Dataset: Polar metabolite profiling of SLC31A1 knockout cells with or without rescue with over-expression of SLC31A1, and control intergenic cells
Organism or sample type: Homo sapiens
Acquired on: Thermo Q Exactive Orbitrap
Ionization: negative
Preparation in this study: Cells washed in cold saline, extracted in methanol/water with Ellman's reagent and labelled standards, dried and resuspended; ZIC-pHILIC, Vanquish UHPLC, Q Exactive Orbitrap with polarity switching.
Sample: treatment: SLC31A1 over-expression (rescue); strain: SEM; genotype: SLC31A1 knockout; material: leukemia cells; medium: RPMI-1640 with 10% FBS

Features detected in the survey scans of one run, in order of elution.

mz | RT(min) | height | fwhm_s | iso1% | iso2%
242.945 | 10.57 | 7.2e5 | 11 | - | -
118.998 | 10.57 | 6.9e5 | 11 | - | -
266.998 | 10.57 | 6.3e5 | 13 | - | -
361.022 | 10.57 | 5.4e5 | 12 | 13 | -
459.001 | 10.57 | 5.3e5 | 10 | 12 | -
440.998 | 10.57 | 5.3e5 | 12 | 15 | -
421.024 | 10.57 | 4.0e5 | 11 | - | -
246.938 | 10.57 | 3.8e5 | 10 | - | -
262.950 | 10.57 | 3.7e5 | 11 | - | -
417.053 | 10.57 | 3.6e5 | 11 | - | -
163.017 | 10.57 | 2.8e5 | 8 | - | -
142.999 | 10.57 | 2.7e5 | 19 | - | -
415.037 | 10.59 | 2.4e6 | 8 | 14 | -
437.019 | 10.59 | 8.4e5 | 10 | - | -
409.032 | 10.59 | 8.0e5 | 8 | - | -
228.996 | 10.60 | 1.4e6 | 13 | 10 | -
245.939 | 10.60 | 1.2e6 | 13 | 28 | -
310.988 | 10.60 | 1.1e6 | 13 | 7 | -
233.011 | 10.60 | 8.8e5 | 13 | - | -
114.056 | 10.60 | 5.7e5 | 82 | - | -
388.966 | 10.60 | 5.1e5 | 14 | - | -
304.946 | 10.60 | 4.9e5 | 12 | - | -
602.988 | 10.60 | 4.3e5 | 14 | 29 | -
427.042 | 10.60 | 4.2e5 | 8 | 23 | -
116.035 | 10.60 | 3.9e5 | 27 | - | -
96.985 | 10.60 | 3.1e5 | 66 | - | -
144.030 | 10.60 | 2.9e5 | 35 | - | -
456.993 | 10.60 | 2.8e5 | 10 | - | -
479.949 | 10.62 | 2.9e5 | 14 | 29 | -
200.950 | 10.63 | 1.6e6 | 19 | - | -
379.033 | 10.63 | 1.6e6 | 15 | - | -
309.992 | 10.63 | 3.8e5 | 11 | - | -
231.027 | 10.63 | 2.9e5 | 8 | - | -
480.983 | 10.65 | 5.3e5 | 18 | - | -
140.012 | 10.65 | 5.3e5 | 11 | - | -
100.040 | 10.65 | 4.8e5 | 26 | - | -
205.035 | 10.65 | 4.3e5 | 14 | - | -
453.994 | 10.68 | 1.9e6 | 10 | 17 | -
96.977 | 10.68 | 1.0e6 | 45 | - | -
156.960 | 10.68 | 7.7e5 | 13 | - | -
229.012 | 10.68 | 5.5e5 | 11 | - | -
110.025 | 10.68 | 3.9e5 | 39 | - | -
294.831 | 10.68 | 2.7e5 | 8 | 27 | -
302.052 | 10.70 | 5.8e5 | 12 | - | -
641.945 | 10.70 | 4.0e5 | 6 | - | -
103.004 | 10.73 | 1.3e6 | 13 | - | -
154.981 | 10.73 | 3.4e5 | 13 | - | -
376.021 | 10.75 | 3.3e6 | 8 | - | -
394.031 | 10.75 | 2.1e6 | 10 | - | -
423.983 | 10.75 | 7.7e5 | 8 | - | -
449.939 | 10.75 | 4.5e5 | 7 | 18 | -
433.943 | 10.75 | 3.0e5 | 8 | - | -
115.004 | 10.76 | 2.0e6 | 6 | - | -
369.031 | 10.76 | 4.8e5 | 7 | - | -
502.952 | 10.76 | 3.6e5 | 10 | 20 | -
197.978 | 10.76 | 2.8e5 | 10 | - | -
142.944 | 10.79 | 2.9e6 | 21 | - | -
78.959 | 10.79 | 1.4e6 | 16 | - | -
100.934 | 10.79 | 8.5e5 | 34 | - | -
274.935 | 10.79 | 8.0e5 | 12 | - | -
127.004 | 10.79 | 8.0e5 | 16 | - | -
144.923 | 10.79 | 7.9e5 | 26 | - | -
259.022 | 10.79 | 6.8e5 | 11 | - | -
572.977 | 10.79 | 5.8e5 | 21 | - | -
88.988 | 10.79 | 5.6e5 | 6 | - | -
379.022 | 10.79 | 4.2e5 | 8 | 18 | -
170.939 | 10.79 | 3.7e5 | 21 | - | -
105.016 | 10.79 | 3.6e5 | 6 | - | -
216.992 | 10.79 | 2.5e5 | 42 | - | -
419.928 | 10.81 | 1.2e6 | 20 | 20 | -
178.007 | 10.81 | 9.0e5 | 19 | - | -
175.025 | 10.81 | 4.8e5 | 14 | - | -
282.967 | 10.81 | 4.2e5 | 10 | - | -
176.936 | 10.81 | 4.0e5 | 6 | - | -
143.944 | 10.81 | 3.2e5 | 29 | - | -
363.185 | 10.81 | 2.5e5 | 13 | - | -
333.060 | 10.84 | 2.3e6 | 11 | 11 | -
105.022 | 10.84 | 1.3e6 | 8 | - | -
316.937 | 10.84 | 6.8e5 | 12 | - | -
174.947 | 10.84 | 4.6e5 | 19 | - | -
221.060 | 10.84 | 4.2e5 | 10 | - | -
131.015 | 10.84 | 3.8e5 | 13 | - | -
492.943 | 10.84 | 3.8e5 | 13 | - | -
296.963 | 10.84 | 3.7e5 | 10 | - | -
224.978 | 10.84 | 3.1e5 | 10 | - | -
362.815 | 10.84 | 3.0e5 | 4 | - | -
216.928 | 10.84 | 2.9e5 | 11 | - | -
196.895 | 10.87 | 2.8e6 | 18 | - | -
219.031 | 10.87 | 1.7e6 | 13 | - | -
355.016 | 10.87 | 1.4e6 | 14 | 18 | -
71.014 | 10.87 | 1.1e6 | 14 | - | -
198.986 | 10.87 | 9.2e5 | 16 | - | -
333.027 | 10.87 | 8.0e5 | 16 | - | -
204.944 | 10.87 | 4.3e5 | 24 | - | -
179.008 | 10.87 | 4.2e5 | 10 | - | -
90.752 | 10.87 | 4.2e5 | 11 | - | -
332.031 | 10.87 | 3.6e5 | 11 | - | -
359.948 | 10.87 | 3.1e5 | 13 | - | -
154.996 | 10.87 | 2.9e5 | 22 | - | -
246.030 | 10.89 | 7.9e5 | 11 | - | -
474.949 | 10.89 | 4.1e5 | 10 | 36 | -
354.989 | 10.89 | 2.5e5 | 8 | - | -
347.002 | 10.89 | 3.0e6 | 10 | 8 | -
396.971 | 10.89 | 2.3e6 | 15 | 14 | 11
274.025 | 10.89 | 1.8e6 | 8 | 11 | 47
280.978 | 10.89 | 1.6e6 | 19 | - | -
305.032 | 10.89 | 1.0e6 | 11 | - | -
178.884 | 10.89 | 9.6e5 | 18 | - | -
203.000 | 10.89 | 7.4e5 | 19 | - | -
363.032 | 10.89 | 6.9e5 | 11 | - | -
218.035 | 10.89 | 5.6e5 | 11 | - | -
308.992 | 10.89 | 5.1e5 | 8 | - | -
376.997 | 10.89 | 3.6e5 | 10 | - | -
299.015 | 10.89 | 3.4e5 | 7 | - | -
403.033 | 10.89 | 2.7e5 | 11 | - | -
202.004 | 10.89 | 2.5e5 | 19 | - | -
362.820 | 10.89 | 2.5e5 | 11 | - | -
376.033 | 10.89 | 2.5e5 | 5 | - | -
268.916 | 10.91 | 1.5e6 | 11 | 9 | -
290.020 | 10.91 | 8.8e5 | 14 | - | -
236.988 | 10.91 | 8.8e5 | 11 | - | -
352.982 | 10.91 | 8.6e5 | 11 | - | -
564.963 | 10.91 | 6.0e5 | 8 | - | -
362.971 | 10.91 | 4.1e5 | 6 | - | -
348.026 | 10.92 | 2.5e6 | 13 | - | -
365.017 | 10.92 | 1.3e6 | 19 | 15 | -
232.939 | 10.92 | 9.4e5 | 16 | - | -
201.038 | 10.92 | 7.6e5 | 11 | - | -
205.052 | 10.92 | 7.3e5 | 13 | - | -
215.033 | 10.92 | 7.2e5 | 11 | - | -
133.009 | 10.92 | 6.8e5 | 6 | - | -
293.069 | 10.92 | 5.6e5 | 10 | - | -
283.030 | 10.92 | 5.3e5 | 11 | - | -
319.031 | 10.92 | 4.0e5 | 7 | - | -
274.872 | 10.92 | 4.0e5 | 12 | - | -
304.996 | 10.92 | 4.0e5 | 11 | - | -
193.035 | 10.92 | 3.8e5 | 22 | - | -
430.959 | 10.92 | 3.4e5 | 9 | - | -
367.033 | 10.92 | 3.3e5 | 12 | - | -
320.067 | 10.92 | 3.1e5 | 8 | - | -
438.922 | 10.92 | 2.6e5 | 10 | - | -
292.073 | 10.92 | 2.5e5 | 6 | - | -
357.959 | 10.92 | 2.5e5 | 8 | - | -
362.983 | 10.94 | 5.9e5 | 13 | - | -
395.064 | 10.95 | 1.6e6 | 12 | 19 | -
321.064 | 10.95 | 1.4e6 | 8 | 12 | -
360.944 | 10.95 | 1.3e6 | 13 | 10 | -
375.938 | 10.95 | 7.4e5 | 12 | 11 | -
125.024 | 10.95 | 5.3e5 | 16 | - | -
88.988 | 10.95 | 5.0e5 | 8 | - | -
443.030 | 10.95 | 5.0e5 | 8 | - | -
221.030 | 10.95 | 4.9e5 | 8 | - | -
141.019 | 10.95 | 4.2e5 | 19 | - | -
221.012 | 10.95 | 3.9e5 | 12 | - | -
359.120 | 10.95 | 3.6e5 | 7 | - | -
378.048 | 10.95 | 3.1e5 | 8 | - | -
197.895 | 10.95 | 2.9e5 | 16 | - | -
277.033 | 10.95 | 2.7e5 | 8 | - | -
316.954 | 10.95 | 2.6e5 | 8 | - | -
314.966 | 10.95 | 2.5e5 | 7 | - | -
170.993 | 10.97 | 2.7e6 | 11 | - | -
358.956 | 10.97 | 8.9e5 | 13 | - | -
392.028 | 10.97 | 6.8e5 | 8 | - | -
192.051 | 10.97 | 6.5e5 | 13 | - | -
278.981 | 10.97 | 6.0e5 | 8 | - | -
179.047 | 10.97 | 4.9e5 | 13 | - | -
312.463 | 10.97 | 3.5e5 | 3 | - | -
744.084 | 10.97 | 2.8e5 | 8 | - | -
421.043 | 10.97 | 2.7e5 | 15 | - | -
422.039 | 10.99 | 9.5e5 | 10 | 15 | 16
445.054 | 10.99 | 9.0e5 | 12 | 15 | -
625.933 | 10.99 | 6.7e5 | 11 | 32 | -
279.981 | 10.99 | 3.6e5 | 20 | - | -
353.507 | 10.99 | 2.9e5 | 8 | - | -
708.022 | 11.00 | 7.7e5 | 10 | 36 | -
198.004 | 11.00 | 6.9e5 | 19 | - | -
394.068 | 11.00 | 5.0e5 | 11 | - | -
105.023 | 11.00 | 4.8e5 | 8 | - | -
705.970 | 11.00 | 4.6e5 | 16 | - | -
506.019 | 11.00 | 4.5e5 | 10 | - | -
208.993 | 11.00 | 4.0e5 | 21 | - | -
281.464 | 11.03 | 5.7e5 | 11 | - | -
259.926 | 11.03 | 4.7e5 | 7 | - | -
428.029 | 11.03 | 3.1e5 | 12 | - | -
565.956 | 11.03 | 3.0e5 | 10 | - | -
148.994 | 11.03 | 2.7e5 | 6 | - | -
549.939 | 11.05 | 7.0e5 | 13 | - | -
516.974 | 11.05 | 3.0e6 | 8 | 38 | -
264.474 | 11.05 | 1.5e6 | 13 | - | -
392.904 | 11.05 | 9.4e5 | 14 | 26 | -
289.034 | 11.05 | 6.8e5 | 10 | - | -
452.050 | 11.05 | 2.6e5 | 10 | - | -
781.457 | 11.05 | 2.5e5 | 8 | - | -
119.035 | 11.08 | 1.5e6 | 11 | - | -
426.982 | 11.08 | 9.7e5 | 11 | 24 | -
449.938 | 11.08 | 9.4e5 | 8 | 19 | -
246.919 | 11.08 | 9.2e5 | 11 | - | -
335.043 | 11.08 | 8.9e5 | 10 | 10 | -
353.053 | 11.08 | 6.8e5 | 8 | - | -
563.935 | 11.08 | 5.5e5 | 12 | 23 | 53
88.988 | 11.08 | 5.5e5 | 6 | - | -
513.974 | 11.08 | 5.1e5 | 8 | - | -
277.037 | 11.08 | 4.7e5 | 18 | - | -
528.459 | 11.08 | 4.3e5 | 8 | 23 | -
127.003 | 11.08 | 4.0e5 | 10 | - | -
143.916 | 11.08 | 3.3e5 | 10 | - | -
346.010 | 11.08 | 3.3e5 | 11 | - | -
217.035 | 11.08 | 2.9e5 | 11 | - | -
272.041 | 11.08 | 2.7e5 | 10 | - | -
550.941 | 11.08 | 2.5e5 | 9 | - | -
348.010 | 11.08 | 2.5e5 | 6 | - | -
453.033 | 11.10 | 1.0e6 | 13 | 10 | -
161.009 | 11.11 | 3.2e6 | 8 | 7 | -
134.047 | 11.11 | 1.7e6 | 21 | - | -
149.009 | 11.11 | 4.4e5 | 13 | - | -
170.939 | 11.11 | 4.4e5 | 14 | - | -
561.908 | 11.11 | 4.0e5 | 15 | - | -
393.047 | 11.11 | 3.9e5 | 6 | - | -
282.462 | 11.11 | 3.7e5 | 4 | - | -
393.039 | 11.11 | 3.4e5 | 8 | - | -
736.983 | 11.11 | 3.4e5 | 8 | - | -
158.925 | 11.11 | 2.9e5 | 10 | - | -
508.996 | 11.11 | 2.8e5 | 11 | - | -
408.031 | 11.11 | 2.7e5 | 14 | - | -
479.949 | 11.13 | 1.1e6 | 26 | - | -
289.937 | 11.13 | 5.8e5 | 8 | - | -
376.021 | 11.13 | 2.0e6 | 8 | - | -
142.998 | 11.13 | 5.2e5 | 13 | - | -
406.031 | 11.13 | 5.2e5 | 11 | - | -
72.993 | 11.13 | 5.2e5 | 34 | - | -
221.030 | 11.13 | 4.3e5 | 5 | - | -
546.502 | 11.13 | 3.2e5 | 5 | - | -
433.943 | 11.13 | 3.1e5 | 3 | - | -
737.980 | 11.13 | 2.9e5 | 8 | - | -
452.036 | 11.13 | 2.8e5 | 8 | - | -
367.487 | 11.13 | 2.8e5 | 8 | - | -
135.986 | 11.13 | 2.7e5 | 50 | - | -
457.995 | 11.13 | 2.5e5 | 16 | - | -
378.036 | 11.15 | 8.1e5 | 13 | - | -
310.988 | 11.16 | 1.7e6 | 30 | - | -
88.988 | 11.16 | 9.3e5 | 5 | - | -
103.004 | 11.16 | 7.6e5 | 11 | - | -
209.019 | 11.16 | 6.3e5 | 21 | - | -
480.951 | 11.16 | 3.8e5 | 5 | - | -
179.020 | 11.16 | 3.2e5 | 13 | - | -
173.009 | 11.16 | 3.0e5 | 14 | - | -
402.995 | 11.18 | 2.7e6 | 12 | - | -
587.030 | 11.18 | 3.1e5 | 13 | - | -
135.024 | 11.19 | 1.5e6 | 6 | - | -
735.980 | 11.19 | 1.1e6 | 11 | - | -
282.020 | 11.19 | 6.6e5 | 10 | - | -
380.036 | 11.19 | 5.1e5 | 10 | - | -
422.792 | 11.19 | 4.4e5 | 11 | - | -
134.988 | 11.19 | 4.1e5 | 8 | - | -
197.977 | 11.19 | 3.8e5 | 18 | - | -
295.067 | 11.19 | 3.4e5 | 22 | - | -
276.987 | 11.19 | 2.6e5 | 5 | - | -
307.048 | 11.21 | 9.5e5 | 15 | - | -
456.993 | 11.21 | 1.5e6 | 14 | - | -
279.053 | 11.21 | 9.5e5 | 13 | - | -
306.051 | 11.21 | 3.8e5 | 8 | - | -
403.999 | 11.23 | 3.1e5 | 11 | - | -
423.053 | 11.24 | 2.3e6 | 16 | - | -
135.035 | 11.24 | 1.4e6 | 11 | - | -
422.985 | 11.24 | 9.4e5 | 12 | - | -
157.012 | 11.24 | 8.0e5 | 29 | - | -
105.757 | 11.24 | 5.4e5 | 16 | - | -
423.070 | 11.24 | 4.6e5 | 10 | - | -
423.256 | 11.24 | 4.2e5 | 13 | - | -
161.026 | 11.24 | 4.0e5 | 14 | - | -
238.007 | 11.24 | 2.9e5 | 8 | - | -
154.996 | 11.24 | 2.9e5 | 19 | - | -
422.784 | 11.24 | 2.7e5 | 11 | - | -
437.018 | 11.26 | 1.2e6 | 14 | 21 | -
123.999 | 11.27 | 3.2e6 | 29 | - | -
351.038 | 11.27 | 2.3e6 | 27 | 13 | -
422.999 | 11.27 | 2.0e6 | 13 | - | -
135.025 | 11.27 | 1.4e6 | 8 | - | -
228.996 | 11.27 | 1.2e6 | 27 | - | -
415.037 | 11.27 | 9.5e5 | 13 | 15 | -
422.976 | 11.27 | 4.8e5 | 11 | - | -
136.892 | 11.27 | 4.7e5 | 24 | - | -
135.072 | 11.27 | 3.5e5 | 22 | - | -
266.052 | 11.27 | 3.0e5 | 13 | - | -
168.012 | 11.27 | 2.5e5 | 11 | - | -
394.043 | 11.29 | 3.0e5 | 11 | - | -
289.115 | 11.29 | 6.1e5 | 10 | - | -
350.042 | 11.29 | 5.9e5 | 28 | - | -
249.042 | 11.29 | 3.7e5 | 14 | - | -
233.011 | 11.29 | 3.3e5 | 14 | - | -
480.983 | 11.29 | 2.7e5 | 15 | - | -
474.975 | 11.29 | 2.6e5 | 3 | - | -
172.955 | 11.32 | 1.5e6 | 32 | - | -
135.036 | 11.32 | 9.1e5 | 16 | - | -
459.001 | 11.32 | 6.3e5 | 16 | - | -
232.939 | 11.32 | 4.7e5 | 12 | - | -
422.056 | 11.32 | 4.0e5 | 6 | - | -
392.027 | 11.32 | 3.6e5 | 8 | - | -
742.069 | 11.32 | 3.6e5 | 10 | - | -
282.009 | 11.32 | 2.7e5 | 14 | - | -
121.041 | 11.32 | 2.5e5 | 35 | - | -
320.031 | 11.34 | 5.5e5 | 11 | - | -
321.027 | 11.35 | 2.1e6 | 26 | 13 | -
277.930 | 11.35 | 8.0e5 | 11 | - | -
100.934 | 11.35 | 6.7e5 | 32 | - | -
319.044 | 11.35 | 5.0e5 | 11 | - | -
274.935 | 11.35 | 4.8e5 | 10 | - | -
193.035 | 11.35 | 2.5e5 | 13 | - | -
364.033 | 11.35 | 2.5e5 | 10 | - | -
170.939 | 11.37 | 6.4e5 | 14 | - | -
309.992 | 11.37 | 4.3e5 | 28 | - | -
572.977 | 11.37 | 2.8e5 | 11 | - | -
244.939 | 11.40 | 1.7e6 | 14 | - | -
308.945 | 11.40 | 4.0e5 | 23 | - | -
204.944 | 11.40 | 4.0e5 | 18 | - | -
125.995 | 11.40 | 3.0e5 | 13 | - | -
132.030 | 11.43 | 2.5e6 | 13 | - | -
175.036 | 11.43 | 2.2e6 | 11 | - | -
145.014 | 11.43 | 4.2e5 | 13 | - | -
172.918 | 11.43 | 4.1e5 | 29 | - | -
154.996 | 11.43 | 3.1e5 | 5 | - | -
285.073 | 11.45 | 1.3e6 | 11 | 14 | -
425.081 | 11.45 | 4.5e5 | 10 | - | -
304.087 | 11.45 | 4.4e5 | 12 | 14 | -
274.961 | 11.45 | 3.7e5 | 7 | - | -
363.057 | 11.45 | 3.3e5 | 12 | 19 | -
429.088 | 11.47 | 5.5e5 | 10 | 21 | 7
353.054 | 11.47 | 4.5e5 | 8 | - | -
241.012 | 11.48 | 1.4e6 | 11 | 6 | -
403.009 | 11.48 | 3.8e5 | 8 | - | -
114.020 | 11.48 | 2.7e5 | 84 | - | -
388.966 | 11.51 | 1.1e6 | 24 | 20 | -
184.985 | 11.51 | 3.5e5 | 18 | - | -
387.970 | 11.51 | 3.5e5 | 19 | - | -
261.960 | 11.51 | 3.1e5 | 5 | - | -
295.885 | 11.53 | 3.0e5 | 31 | - | -
191.020 | 11.53 | 1.8e6 | 16 | - | -
402.011 | 11.53 | 9.0e5 | 12 | - | -
422.039 | 11.53 | 5.4e5 | 11 | - | -
602.988 | 11.53 | 4.4e5 | 26 | - | -
135.036 | 11.53 | 3.9e5 | 19 | - | -
791.940 | 11.53 | 3.5e5 | 11 | - | -
239.004 | 11.56 | 8.7e5 | 35 | - | -
304.996 | 11.56 | 7.8e5 | 8 | - | -
267.036 | 11.56 | 5.3e5 | 12 | - | -
217.959 | 11.56 | 4.1e5 | 16 | - | -
427.940 | 11.56 | 3.1e5 | 6 | - | -
173.958 | 11.56 | 2.5e5 | 31 | - | -
361.874 | 11.59 | 2.1e6 | 14 | 18 | -
453.033 | 11.59 | 8.6e5 | 12 | 15 | -
391.933 | 11.59 | 5.9e5 | 10 | - | -
197.977 | 11.59 | 5.0e5 | 22 | - | -
261.934 | 11.59 | 4.2e5 | 10 | - | -
153.990 | 11.59 | 4.1e5 | 19 | - | -
204.051 | 11.59 | 2.7e5 | 13 | - | -
275.041 | 11.59 | 2.6e5 | 18 | - | -
206.030 | 11.61 | 4.4e5 | 16 | - | -
396.970 | 11.61 | 3.6e5 | 5 | - | -
378.927 | 11.61 | 3.5e5 | 11 | 23 | -
295.917 | 11.61 | 2.9e5 | 29 | - | -
319.011 | 11.61 | 2.7e5 | 10 | - | -
368.977 | 11.61 | 2.5e5 | 10 | - | -
334.010 | 11.64 | 3.2e6 | 10 | - | -
246.990 | 11.64 | 2.1e6 | 7 | 7 | -
263.021 | 11.64 | 1.4e6 | 9 | 8 | -
222.972 | 11.64 | 1.0e6 | 12 | - | -
304.945 | 11.64 | 6.4e5 | 33 | - | -
245.994 | 11.64 | 5.6e5 | 7 | - | -
303.917 | 11.64 | 5.6e5 | 6 | - | -
156.923 | 11.64 | 5.1e5 | 10 | - | -
334.022 | 11.64 | 4.6e5 | 8 | - | -
234.955 | 11.64 | 4.2e5 | 17 | - | -
197.996 | 11.64 | 4.1e5 | 15 | - | -
154.996 | 11.64 | 3.7e5 | 18 | - | -
262.025 | 11.64 | 3.1e5 | 8 | - | -
280.961 | 11.64 | 2.7e5 | 6 | - | -
174.934 | 11.64 | 2.6e5 | 8 | - | -
291.017 | 11.66 | 4.0e5 | 12 | - | -
300.950 | 11.67 | 2.0e6 | 11 | - | -
494.891 | 11.67 | 1.6e6 | 23 | - | -
178.982 | 11.67 | 1.4e6 | 15 | - | -
96.977 | 11.67 | 1.1e6 | 10 | - | -
221.030 | 11.67 | 5.8e5 | 16 | - | -
200.950 | 11.67 | 5.4e5 | 24 | - | -
72.993 | 11.67 | 4.9e5 | 15 | - | -
299.953 | 11.67 | 4.6e5 | 11 | - | -
177.986 | 11.67 | 4.1e5 | 13 | - | -
153.990 | 11.67 | 4.1e5 | 21 | - | -
358.938 | 11.67 | 3.4e5 | 8 | - | -
135.025 | 11.67 | 3.2e5 | 8 | - | -
792.935 | 11.67 | 2.7e5 | 18 | - | -
428.933 | 11.67 | 2.6e5 | 21 | - | -
294.831 | 11.67 | 2.5e5 | 26 | - | -
258.921 | 11.70 | 4.3e5 | 16 | - | -
261.966 | 11.70 | 4.0e5 | 12 | - | -
245.030 | 11.71 | 8.0e5 | 11 | 11 | -
161.009 | 11.72 | 1.7e6 | 11 | - | -
117.929 | 11.72 | 4.3e5 | 39 | - | -
316.981 | 11.72 | 4.0e5 | 25 | 20 | -
343.031 | 11.72 | 2.7e5 | 11 | - | -
